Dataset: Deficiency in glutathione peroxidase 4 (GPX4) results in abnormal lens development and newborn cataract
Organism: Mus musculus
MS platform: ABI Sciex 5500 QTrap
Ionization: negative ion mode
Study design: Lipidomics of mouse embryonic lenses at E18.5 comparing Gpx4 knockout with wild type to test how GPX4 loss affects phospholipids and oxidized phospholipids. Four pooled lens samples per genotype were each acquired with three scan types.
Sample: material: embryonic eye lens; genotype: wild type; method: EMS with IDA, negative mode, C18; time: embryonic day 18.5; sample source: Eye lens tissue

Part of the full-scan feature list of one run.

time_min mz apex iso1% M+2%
1.56 213.0 6.0e6 - -
1.57 209.0 1.4e7 - -
1.59 211.0 1.8e7 - -
1.59 270.9 1.6e7 - -
1.61 268.9 1.6e7 - -
2.27 473.3 3.6e7 38 -
2.35 204.1 1.6e7 - -
2.42 201.9 1.6e7 - -
3.73 217.2 5.5e6 - -
4.45 357.2 1.3e7 - -
4.76 473.3 2.0e7 - -
4.91 255.3 1.2e7 - -
4.96 281.4 1.3e7 - -
5.11 299.3 9.0e7 - -
5.11 255.4 1.2e7 - -
5.19 299.3 6.0e7 - -
5.20 281.4 1.6e7 - -
5.96 233.3 1.5e7 - -
6.39 283.3 7.5e6 - -
6.59 668.4 1.4e7 - -
6.60 255.4 6.0e7 - -
6.67 215.1 6.0e6 - -
7.09 303.3 1.5e7 - -
7.79 255.2 1.3e7 - -
8.87 359.3 4.4e7 - -
8.87 428.3 1.4e7 - -
8.92 427.2 1.8e7 - -
9.03 713.4 1.0e7 - -
9.32 283.3 1.2e7 - -
9.46 312.3 1.8e7 - -
9.84 312.4 7.4e7 13 -
10.21 312.4 5.0e6 - -
10.40 857.5 8.5e6 - -
10.45 884.5 1.2e7 - -
11.41 886.5 2.0e7 - -
11.41 861.6 4.5e6 - -
11.45 885.5 3.7e7 - -
11.49 887.5 2.2e7 - -
11.58 788.6 1.4e7 - -
11.69 255.1 1.8e7 - -
